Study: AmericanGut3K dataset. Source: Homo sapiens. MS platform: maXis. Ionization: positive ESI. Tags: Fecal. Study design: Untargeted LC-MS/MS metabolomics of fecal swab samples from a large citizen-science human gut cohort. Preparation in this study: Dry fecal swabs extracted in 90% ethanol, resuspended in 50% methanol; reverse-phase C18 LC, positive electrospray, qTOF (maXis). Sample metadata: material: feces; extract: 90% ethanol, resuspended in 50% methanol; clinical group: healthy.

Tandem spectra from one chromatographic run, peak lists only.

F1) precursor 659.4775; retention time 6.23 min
89.0587 (53), 133.0855 (56), 177.1119 (22), 227.2009 (999), 228.2043 (158), 463.2518 (24), 641.4478 (91), 642.4516 (36), 659.4776 (153)

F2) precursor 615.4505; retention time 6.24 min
89.0587 (45), 133.0856 (51), 177.1127 (24), 227.2011 (999), 228.2042 (143), 597.4213 (164), 598.4235 (59), 615.4509 (184)

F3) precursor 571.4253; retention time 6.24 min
89.0586 (39), 133.0857 (49), 227.2012 (999), 228.2046 (145), 553.3944 (144), 554.3997 (34), 571.4242 (81)

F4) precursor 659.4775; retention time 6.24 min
89.0587 (51), 133.0857 (76), 177.1122 (23), 227.2010 (999), 228.2043 (181), 463.2526 (30), 641.4478 (92), 642.4505 (36), 659.4764 (158)

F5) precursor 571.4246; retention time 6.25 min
89.0587 (43), 133.0857 (41), 227.2011 (999), 228.2046 (146), 553.3956 (190), 554.3970 (53), 571.4243 (114)

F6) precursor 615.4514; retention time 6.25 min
89.0589 (42), 133.0855 (55), 227.2014 (999), 228.2045 (143), 419.2251 (20), 597.4207 (114), 598.4236 (36), 615.4511 (122)

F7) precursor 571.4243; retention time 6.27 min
89.0587 (32), 133.0859 (39), 227.2012 (999), 228.2049 (163), 553.3955 (135), 554.4002 (41), 571.4238 (78)

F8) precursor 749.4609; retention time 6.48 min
89.0578 (70), 144.0768 (68), 177.1146 (72), 197.1315 (61), 227.2083 (81), 377.1210 (57), 689.3718 (105), 746.3167 (66), 747.4467 (87), 749.4639 (999)

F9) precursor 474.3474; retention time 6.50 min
81.0678 (687), 133.0990 (624), 146.1108 (770), 251.0478 (854), 263.0904 (832), 309.2794 (645), 355.2431 (708), 419.2355 (999), 472.3373 (812), 472.4043 (645)

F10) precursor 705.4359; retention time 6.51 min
124.0803 (39), 133.0849 (59), 164.9296 (40), 171.1373 (55), 227.2029 (68), 242.2788 (43), 297.1683 (41), 361.2570 (47), 703.4222 (100), 705.4381 (999)

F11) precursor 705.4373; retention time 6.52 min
175.0985 (90), 283.2349 (65), 284.2508 (67), 400.2524 (64), 643.3721 (93), 644.3596 (100), 702.4850 (67), 703.4309 (178), 703.4987 (80), 705.4431 (999)

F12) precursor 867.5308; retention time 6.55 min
135.1209 (67), 197.0269 (71), 228.2049 (121), 237.1883 (55), 307.2579 (62), 527.2836 (60), 571.3663 (64), 864.5002 (80), 865.4589 (90), 867.5273 (999)

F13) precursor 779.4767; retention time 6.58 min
227.2006 (34), 325.2731 (29), 483.3098 (16), 723.3929 (23), 733.4866 (35), 775.4992 (39), 775.5284 (41), 776.5200 (19), 777.4877 (60), 779.4761 (999)

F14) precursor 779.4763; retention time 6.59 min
228.2036 (85), 307.2683 (24), 437.2999 (18), 485.3414 (17), 775.3950 (20), 775.5219 (38), 776.5109 (27), 776.9304 (23), 777.4949 (28), 779.4767 (999)

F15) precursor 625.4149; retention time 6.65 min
227.2019 (233), 228.2023 (28), 243.9417 (30), 245.9364 (46), 247.9333 (44), 287.9472 (33), 475.9954 (49), 540.0073 (100), 622.0292 (999), 623.0302 (262)

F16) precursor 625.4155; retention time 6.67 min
227.2015 (157), 243.9414 (44), 245.9387 (42), 289.9420 (41), 331.9554 (37), 475.9935 (36), 540.0048 (93), 558.0179 (60), 622.0285 (999), 623.0324 (311)

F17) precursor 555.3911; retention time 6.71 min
89.0587 (26), 227.2002 (999), 228.2030 (129), 229.2039 (36), 255.2320 (41), 257.2286 (26), 553.3251 (31), 555.3889 (103)

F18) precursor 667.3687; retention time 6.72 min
124.0782 (77), 427.2809 (75), 487.3103 (107), 545.3428 (84), 547.3301 (98), 607.3418 (95), 608.3477 (148), 663.4494 (72), 665.3818 (167), 667.3680 (999)

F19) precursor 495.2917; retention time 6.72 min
227.2015 (999), 228.2042 (145), 255.2317 (108), 375.2471 (184), 376.2460 (65), 435.2733 (278), 436.2806 (58), 493.2491 (59), 493.3171 (78), 495.2958 (897)

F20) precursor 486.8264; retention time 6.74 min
89.0576 (36), 188.1032 (102), 255.2327 (999), 256.2331 (67), 259.0738 (67), 377.2146 (41), 413.2498 (128), 414.2553 (38), 485.2718 (679), 485.3188 (107)

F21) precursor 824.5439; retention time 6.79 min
255.2318 (25), 256.2377 (20), 595.3308 (22), 820.5922 (17), 824.5429 (999)

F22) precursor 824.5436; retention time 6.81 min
255.2307 (22), 256.2348 (21), 595.3291 (20), 820.6000 (13), 824.5439 (999)

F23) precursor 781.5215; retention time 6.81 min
779.5134 (999), 781.5199 (119)

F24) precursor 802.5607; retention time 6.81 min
89.0583 (49), 133.0863 (74), 177.1115 (31), 221.1398 (22), 255.2324 (999), 256.2364 (181), 387.3111 (21), 802.5583 (62)

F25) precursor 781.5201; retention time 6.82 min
779.5140 (999), 781.5211 (109)

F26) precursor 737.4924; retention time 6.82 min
735.4872 (999), 737.4940 (109)

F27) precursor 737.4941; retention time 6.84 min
735.4871 (999), 737.4943 (109)

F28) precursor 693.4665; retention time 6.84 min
691.4612 (999), 693.4669 (105)

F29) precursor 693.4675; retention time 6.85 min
691.4614 (999), 693.4677 (104)

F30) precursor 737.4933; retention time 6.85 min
735.4876 (999), 737.4962 (112)

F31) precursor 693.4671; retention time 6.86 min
691.4615 (999), 693.4674 (106)

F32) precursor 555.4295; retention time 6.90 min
89.0584 (28), 133.0842 (36), 255.2321 (999), 256.2362 (187), 537.4005 (210), 538.4034 (63), 555.4316 (83)

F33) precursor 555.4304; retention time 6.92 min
89.0591 (24), 133.0856 (38), 255.2326 (999), 256.2359 (168), 537.4008 (163), 538.4031 (60), 555.4291 (68)

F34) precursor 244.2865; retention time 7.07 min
85.0975 (232), 95.0840 (193), 202.8963 (110), 220.9035 (110), 242.1719 (88), 242.2838 (999)

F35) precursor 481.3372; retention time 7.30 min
86.1050 (76), 89.0574 (189), 123.1160 (78), 133.0855 (351), 177.1096 (99), 221.1404 (158), 281.9320 (68), 283.2635 (999), 284.2669 (223), 479.3414 (121)

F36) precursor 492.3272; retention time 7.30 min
89.0561 (156), 98.9831 (55), 171.1373 (85), 177.1161 (50), 208.1341 (60), 239.2400 (74), 255.2266 (76), 283.2642 (999), 284.2662 (146), 490.3942 (72)

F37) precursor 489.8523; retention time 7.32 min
89.0570 (64), 121.0852 (52), 133.0871 (69), 151.1466 (50), 166.0908 (39), 210.1246 (45), 283.2632 (999), 284.2680 (182), 333.1880 (41), 488.2945 (286)

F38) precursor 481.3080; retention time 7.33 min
87.0461 (16), 89.0584 (111), 133.0861 (115), 175.0961 (19), 177.1132 (55), 221.1381 (35), 239.2343 (28), 283.2628 (653), 284.2658 (123), 481.3065 (999)

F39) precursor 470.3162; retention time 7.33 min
89.0574 (56), 144.0779 (43), 239.2379 (133), 283.2631 (999), 284.2657 (220), 397.2536 (54), 407.8695 (34), 456.3432 (40), 467.5385 (39), 470.3178 (123)

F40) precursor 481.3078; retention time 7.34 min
87.0424 (18), 89.0585 (48), 133.0846 (50), 177.1120 (35), 221.1391 (22), 239.2393 (19), 283.2644 (304), 284.2673 (73), 479.3353 (27), 481.3072 (999)

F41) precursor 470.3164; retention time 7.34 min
89.0580 (55), 123.1140 (43), 133.0812 (48), 166.0859 (58), 239.2337 (137), 283.2632 (999), 284.2661 (213), 285.2724 (63), 333.1884 (41), 351.1989 (49)

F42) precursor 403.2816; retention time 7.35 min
123.1142 (69), 133.0872 (122), 195.1123 (69), 218.2708 (72), 321.2874 (47), 338.2327 (53), 346.2018 (67), 362.2726 (64), 401.2931 (64), 403.2823 (999)

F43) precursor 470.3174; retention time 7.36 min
89.0568 (124), 95.0844 (108), 133.0877 (122), 144.0797 (142), 188.1039 (129), 239.2385 (113), 283.2638 (999), 284.2642 (484), 465.2724 (127), 470.3154 (120)

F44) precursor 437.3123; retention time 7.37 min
89.0604 (268), 98.9834 (999), 133.0848 (426), 177.1154 (298), 239.2427 (102), 283.2639 (934), 284.2723 (225), 377.2587 (147), 378.3150 (106), 435.3100 (145)

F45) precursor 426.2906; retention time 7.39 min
84.0827 (147), 85.1026 (208), 214.1388 (112), 255.1465 (152), 283.2649 (999), 284.2769 (127), 284.8186 (152), 285.2700 (157), 336.3188 (142), 411.3281 (162)

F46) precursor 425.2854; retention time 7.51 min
131.0868 (83), 144.0672 (72), 192.0978 (75), 201.9592 (98), 203.1344 (101), 214.1585 (135), 248.0291 (75), 283.2738 (132), 319.7423 (89), 425.2916 (999)

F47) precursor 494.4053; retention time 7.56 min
283.2642 (999), 284.2669 (147), 477.3808 (90), 478.3781 (34), 494.4038 (40)

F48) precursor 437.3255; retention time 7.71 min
98.9828 (175), 105.0430 (17), 108.0907 (25), 116.9943 (27), 127.1092 (17), 151.1514 (16), 153.1268 (19), 162.9022 (15), 334.8092 (20), 437.3218 (999)

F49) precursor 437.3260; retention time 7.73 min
98.9830 (502), 116.9923 (38), 124.1207 (26), 147.0602 (32), 219.2147 (28), 230.1233 (35), 277.9366 (33), 379.2327 (27), 381.7699 (44), 437.3238 (999)

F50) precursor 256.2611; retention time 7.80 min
84.0815 (57), 85.0859 (65), 140.1488 (55), 238.2472 (71), 256.2643 (999)

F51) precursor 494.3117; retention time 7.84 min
89.0583 (159), 133.0850 (222), 160.1182 (99), 227.2025 (102), 297.2806 (387), 298.2850 (123), 311.2950 (999), 312.2961 (201), 377.3220 (111), 494.3191 (645)

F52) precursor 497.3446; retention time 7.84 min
89.0558 (237), 199.8781 (102), 311.2940 (914), 312.3029 (186), 313.3065 (109), 494.3212 (174), 494.5631 (225), 494.8137 (208), 495.3250 (150), 497.3406 (999)

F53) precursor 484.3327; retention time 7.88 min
87.0420 (40), 89.0585 (173), 113.1349 (48), 155.0102 (54), 188.1095 (53), 267.2769 (42), 311.1802 (49), 311.2943 (999), 312.2983 (394), 314.3014 (54)

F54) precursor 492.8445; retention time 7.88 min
87.0433 (38), 89.0598 (269), 133.0847 (243), 155.0996 (35), 177.1109 (81), 221.1410 (37), 267.2692 (36), 298.2805 (36), 311.2953 (999), 312.3002 (161)

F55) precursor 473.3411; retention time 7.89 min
89.0588 (244), 90.0621 (43), 109.1005 (34), 133.0838 (340), 177.1110 (100), 267.2728 (41), 311.2945 (999), 312.2995 (220), 353.2219 (34), 471.3320 (120)

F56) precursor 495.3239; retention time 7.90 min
89.0585 (212), 133.0868 (129), 155.1031 (38), 177.1132 (101), 243.1421 (36), 309.1901 (52), 311.2951 (822), 312.2997 (301), 313.2972 (49), 495.3238 (999)

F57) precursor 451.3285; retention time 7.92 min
89.0585 (227), 99.1135 (69), 109.0983 (60), 133.0840 (276), 175.0938 (42), 177.1106 (128), 311.2936 (999), 312.2974 (129), 421.3515 (40), 449.2992 (42)

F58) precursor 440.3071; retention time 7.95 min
98.1033 (114), 203.1229 (165), 212.0480 (129), 307.1802 (184), 311.2960 (999), 312.3074 (266), 416.0850 (184), 437.3395 (149), 438.2449 (129), 438.4995 (262)

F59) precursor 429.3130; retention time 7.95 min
87.0409 (78), 89.0580 (517), 122.0999 (92), 133.0872 (361), 155.1013 (186), 199.1204 (78), 237.1896 (81), 311.2925 (999), 312.3005 (194), 427.3139 (110)

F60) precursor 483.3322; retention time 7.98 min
87.0458 (87), 89.0582 (66), 111.1169 (54), 197.0892 (56), 206.1288 (54), 402.9629 (58), 437.3188 (73), 480.3855 (56), 480.5505 (95), 483.3313 (999)

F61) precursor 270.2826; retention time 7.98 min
95.0853 (90), 97.1005 (51), 151.1476 (76), 242.0732 (48), 270.2786 (999)

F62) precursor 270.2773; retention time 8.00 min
83.0844 (85), 84.0776 (65), 97.1029 (60), 268.2652 (90), 270.2811 (999)

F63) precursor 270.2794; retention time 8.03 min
95.0855 (51), 140.1046 (35), 252.2084 (35), 252.2680 (35), 268.2635 (38), 270.2823 (999)

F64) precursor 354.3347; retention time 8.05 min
99.0611 (90), 107.0559 (102), 111.0600 (105), 131.0891 (300), 295.2357 (87), 295.2859 (128), 313.2928 (239), 314.2972 (245), 331.3022 (999), 332.3109 (428)

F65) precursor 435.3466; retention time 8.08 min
85.1013 (84), 98.9824 (999), 116.8630 (87), 164.9320 (71), 182.1557 (57), 219.1333 (73), 249.0079 (65), 327.2012 (106), 381.1508 (82), 433.3126 (87)

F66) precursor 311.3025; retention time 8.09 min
81.0676 (528), 87.0419 (565), 97.1009 (434), 116.1001 (471), 137.1310 (622), 172.1198 (603), 239.2321 (452), 255.2330 (396), 270.2749 (999), 309.3117 (961)

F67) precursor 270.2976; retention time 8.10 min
83.0856 (999), 131.0154 (562), 149.0182 (999), 150.9657 (843), 182.1890 (624), 225.1902 (780), 231.1883 (780), 252.2705 (874)

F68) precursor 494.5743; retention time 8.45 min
85.0994 (519), 98.9785 (999), 175.1512 (538), 199.1685 (442), 317.8217 (672), 386.3482 (519), 394.2492 (557), 410.3206 (519), 451.3896 (538), 492.3134 (595)

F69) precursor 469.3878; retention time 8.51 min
84.0777 (95), 129.0888 (73), 200.1537 (76), 210.9953 (76), 367.7055 (89), 466.4721 (86), 466.5384 (942), 467.3328 (312), 467.5385 (706), 469.3903 (999)

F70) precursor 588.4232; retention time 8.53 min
87.0415 (187), 115.1090 (139), 117.0895 (319), 133.0876 (99), 199.1679 (80), 227.1994 (999), 228.2059 (128), 255.2285 (82), 585.4357 (130), 586.4351 (195)

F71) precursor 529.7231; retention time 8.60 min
117.0910 (999), 137.1051 (84), 146.1094 (180), 157.1241 (75), 175.1336 (598), 177.1321 (105), 231.1566 (77), 233.1768 (530), 234.1779 (93), 527.3945 (184)

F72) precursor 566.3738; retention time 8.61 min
84.0910 (119), 117.0894 (186), 227.2011 (606), 282.2811 (454), 299.3200 (125), 309.3240 (198), 310.3154 (323), 311.3207 (114), 327.3587 (119), 566.3755 (999)

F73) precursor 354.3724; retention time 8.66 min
95.0869 (79), 213.0945 (70), 246.0899 (59), 284.2868 (79), 310.3588 (90), 312.0692 (62), 326.1782 (76), 338.3300 (98), 339.1734 (67), 354.3753 (999)

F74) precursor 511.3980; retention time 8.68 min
89.9231 (142), 157.1220 (162), 185.1161 (88), 256.2623 (171), 283.2583 (108), 290.8187 (88), 508.3926 (100), 508.5456 (999), 509.5607 (213), 511.4004 (743)

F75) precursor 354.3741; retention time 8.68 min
97.0638 (81), 121.0328 (91), 139.1051 (94), 248.1138 (81), 284.2931 (188), 310.3171 (130), 328.2111 (78), 332.0826 (75), 352.2616 (75), 354.3766 (999)

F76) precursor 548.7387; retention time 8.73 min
108.0773 (124), 117.0923 (785), 118.0960 (186), 133.1020 (148), 146.1122 (190), 175.1342 (999), 176.1369 (183), 233.1729 (475), 296.2724 (131), 309.2374 (165)

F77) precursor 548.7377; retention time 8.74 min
108.0838 (406), 115.0741 (315), 117.0898 (999), 137.1094 (209), 146.1114 (294), 175.1337 (497), 176.1356 (312), 204.1544 (221), 233.1775 (257), 349.2593 (212)

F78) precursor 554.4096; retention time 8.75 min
99.0748 (273), 117.0934 (251), 146.1168 (337), 175.1318 (999), 186.1250 (492), 204.1507 (262), 215.1456 (438), 273.1671 (294), 291.2087 (315), 371.2370 (342)

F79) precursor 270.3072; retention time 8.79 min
85.0981 (832), 86.1037 (666), 121.0973 (999), 132.0616 (887), 137.1353 (749), 165.1589 (444), 235.1715 (693)

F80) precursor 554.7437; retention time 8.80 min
81.0294 (199), 87.0411 (158), 117.0904 (999), 146.1093 (223), 157.1019 (146), 175.1342 (504), 233.1771 (428), 244.1671 (260), 262.2003 (158), 291.2133 (209)

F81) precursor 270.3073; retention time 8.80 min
85.0888 (999), 85.1084 (913), 109.0907 (799), 110.0627 (714), 111.1145 (771), 121.1009 (913), 163.1474 (828), 179.1297 (542), 189.1119 (628), 235.2143 (514)

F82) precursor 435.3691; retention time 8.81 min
98.9828 (999), 116.9941 (128), 178.9984 (21), 198.0139 (28), 267.1749 (69), 315.1979 (24), 433.2967 (93)

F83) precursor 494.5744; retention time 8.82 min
93.0705 (342), 97.9279 (304), 98.9815 (999), 99.0795 (342), 175.1441 (291), 244.2905 (342), 267.1727 (354), 358.0241 (316), 405.2180 (291), 477.2799 (430)

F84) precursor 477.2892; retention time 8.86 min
98.9849 (999), 171.0179 (105), 177.0123 (127), 251.0515 (127), 253.0415 (309), 293.0892 (108), 309.1051 (372), 365.1659 (382), 421.2607 (130), 475.2961 (105)

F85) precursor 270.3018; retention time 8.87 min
109.1056 (999)

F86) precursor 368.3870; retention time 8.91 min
80.0255 (108), 143.0045 (99), 184.1696 (99), 185.1843 (99), 225.0428 (95), 268.9742 (102), 332.3372 (145), 355.0673 (296), 366.3736 (171), 368.3908 (999)

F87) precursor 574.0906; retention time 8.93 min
81.0300 (253), 99.0815 (193), 117.0920 (999), 157.1039 (193), 175.1305 (405), 186.1271 (303), 215.1461 (553), 233.1749 (417), 244.1657 (436), 349.2598 (199)

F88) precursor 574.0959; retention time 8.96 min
81.0309 (149), 117.0906 (999), 157.1234 (124), 175.1329 (651), 186.1238 (216), 204.1542 (131), 215.1475 (404), 233.1750 (383), 235.1898 (172), 291.2126 (199)

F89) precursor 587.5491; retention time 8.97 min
117.0882 (261), 176.1409 (106), 244.1689 (108), 256.2379 (140), 475.1808 (98), 531.2496 (100), 532.2502 (98), 558.0258 (104), 585.4410 (94), 587.5524 (999)

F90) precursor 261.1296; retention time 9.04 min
90.9761 (105), 147.1124 (128), 203.8801 (78), 259.1744 (95), 261.1285 (999)

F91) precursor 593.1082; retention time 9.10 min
87.0460 (181), 117.0900 (999), 175.1312 (528), 186.1237 (264), 233.1713 (180), 244.1685 (187), 309.3294 (209), 310.3115 (108), 311.3120 (149), 313.2054 (115)

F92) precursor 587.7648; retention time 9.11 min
99.0803 (118), 115.0754 (280), 117.0896 (772), 137.1062 (97), 146.1124 (210), 175.1329 (999), 233.1717 (409), 262.1919 (97), 291.2174 (248), 349.2577 (125)

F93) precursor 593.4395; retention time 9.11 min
81.0295 (289), 87.0424 (329), 117.0899 (996), 175.1319 (500), 186.1244 (407), 204.1544 (245), 233.1765 (632), 244.1697 (263), 310.3115 (999), 311.3118 (442)

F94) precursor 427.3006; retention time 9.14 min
164.9224 (56), 176.1391 (60), 203.0938 (56), 269.2003 (47), 356.3243 (47), 365.8089 (47), 402.7894 (72), 425.2057 (54), 425.2673 (49), 427.3051 (999)

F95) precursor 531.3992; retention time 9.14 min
105.0009 (999), 117.0905 (578), 138.0056 (613), 198.9084 (719), 216.1888 (578), 309.1671 (543), 329.0742 (613), 346.2188 (631), 528.5027 (666), 529.3391 (578)

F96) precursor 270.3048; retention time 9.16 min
85.0989 (555), 105.0719 (805), 108.0438 (694), 113.0587 (500), 113.0966 (805), 147.1163 (638), 196.1183 (638), 213.1276 (638), 253.1794 (999)

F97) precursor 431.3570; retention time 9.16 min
80.0270 (45), 83.0477 (43), 98.9834 (999), 151.0751 (93), 167.0709 (109), 207.1063 (72), 267.1734 (72), 317.7585 (43), 385.1672 (45), 429.2859 (193)

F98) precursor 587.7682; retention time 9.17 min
87.0427 (251), 108.0863 (158), 117.0898 (999), 137.1059 (102), 146.1136 (153), 157.1238 (79), 175.1326 (615), 233.1774 (269), 349.2607 (156), 585.3956 (137)

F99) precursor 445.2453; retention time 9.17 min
149.0224 (276), 149.0476 (93), 150.0240 (96), 167.0371 (87), 341.1998 (109), 399.2321 (116), 399.2500 (132), 443.2974 (212), 443.3362 (652), 445.2434 (999)

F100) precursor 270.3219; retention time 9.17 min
84.0938 (897), 85.1003 (820), 88.0791 (769), 110.1056 (820), 111.0805 (999), 127.0738 (769), 159.1127 (897), 180.1825 (794), 235.1218 (845), 235.2257 (666)

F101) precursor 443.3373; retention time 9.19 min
87.0422 (93), 105.0729 (105), 109.1000 (87), 117.0902 (87), 189.0718 (84), 195.1395 (81), 287.0960 (84), 341.1963 (123), 409.3674 (99), 443.3350 (999)

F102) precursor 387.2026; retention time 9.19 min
97.1015 (112), 112.1223 (87), 129.9729 (100), 133.0536 (93), 136.0333 (90), 341.1815 (121), 352.1803 (134), 373.1946 (81), 385.2527 (373), 387.1996 (999)

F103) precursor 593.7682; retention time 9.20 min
108.0854 (270), 117.0901 (999), 166.1293 (245), 175.1334 (609), 186.1241 (451), 195.1508 (209), 233.1736 (280), 310.3134 (382), 311.3106 (206), 327.3383 (273)

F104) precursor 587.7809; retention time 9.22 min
99.0836 (153), 108.0858 (417), 117.0909 (914), 118.0961 (223), 137.1101 (244), 175.1325 (999), 204.1566 (329), 233.1769 (314), 289.2022 (132), 586.0552 (291)

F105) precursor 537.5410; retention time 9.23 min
87.0418 (139), 99.0814 (68), 145.0903 (64), 281.2971 (130), 282.2802 (999), 283.2831 (165), 327.2028 (71), 472.8018 (68), 473.8246 (59), 534.4860 (64)

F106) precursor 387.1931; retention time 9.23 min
118.0307 (136), 128.1498 (114), 163.1465 (141), 225.0382 (261), 339.3458 (239), 341.1878 (310), 342.1944 (125), 344.0121 (233), 385.2565 (999), 385.3296 (163)

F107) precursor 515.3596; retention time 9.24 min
98.9838 (362), 117.0896 (69), 157.1251 (71), 181.9564 (95), 233.1964 (97), 256.2649 (67), 261.0260 (71), 267.1706 (65), 283.2712 (97), 515.3547 (999)

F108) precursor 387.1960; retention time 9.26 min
123.1225 (82), 137.0132 (76), 171.0094 (49), 229.0801 (57), 339.3625 (85), 341.1942 (182), 369.1260 (51), 370.2104 (53), 385.2585 (397), 387.2014 (999)

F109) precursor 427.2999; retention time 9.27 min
121.1057 (111), 137.0531 (95), 145.1096 (92), 157.0998 (107), 185.1753 (130), 237.1056 (95), 338.3409 (98), 410.1105 (92), 425.2809 (98), 427.3004 (999)

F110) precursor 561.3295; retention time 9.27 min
124.0869 (126), 281.2888 (228), 282.2791 (745), 299.3061 (170), 310.3118 (699), 327.3397 (102), 515.3245 (130), 559.3801 (999), 559.5233 (119), 561.3220 (831)

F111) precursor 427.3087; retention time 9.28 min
90.9772 (69), 156.1093 (56), 164.0653 (80), 191.1502 (64), 270.3121 (83), 274.7788 (67), 291.2091 (59), 301.2897 (56), 394.8654 (61), 427.3082 (999)

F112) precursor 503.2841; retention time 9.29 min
121.1002 (627), 133.0813 (627), 225.0415 (627), 336.9804 (604), 382.0170 (627), 457.2784 (674), 469.2386 (790), 495.8219 (767), 501.3348 (883), 501.3790 (999)

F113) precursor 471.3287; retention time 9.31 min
85.0880 (63), 137.1315 (67), 190.9069 (65), 222.2190 (67), 452.3621 (63), 468.4337 (88), 468.4631 (70), 469.1717 (90), 469.4328 (123), 471.3297 (999)

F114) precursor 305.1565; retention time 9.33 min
87.0416 (79), 90.9773 (81), 191.0630 (49), 204.1051 (44), 262.8296 (74), 288.7557 (74), 289.1872 (69), 303.1389 (153), 305.1559 (999)

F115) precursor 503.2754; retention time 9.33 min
121.0308 (460), 152.0363 (579), 318.0497 (519), 341.1927 (500), 347.2854 (559), 400.2453 (619), 411.2784 (640), 501.3063 (640), 501.3464 (999), 501.4127 (699)

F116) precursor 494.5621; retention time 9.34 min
98.9849 (548), 133.0874 (209), 267.1711 (159), 289.1532 (97), 435.3507 (127), 436.3648 (156), 467.4352 (85), 491.2960 (88), 491.5431 (94), 494.5642 (999)

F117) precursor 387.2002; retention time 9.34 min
136.9523 (63), 171.0153 (52), 206.1979 (74), 221.0720 (57), 300.1004 (85), 341.2070 (120), 345.3006 (61), 385.2519 (277), 385.2921 (153), 387.2007 (999)

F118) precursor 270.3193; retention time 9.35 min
85.1015 (39), 111.1198 (39), 111.9514 (24), 150.1320 (29), 157.0139 (24), 170.0819 (37), 205.1995 (25), 251.1689 (29), 270.3166 (999)
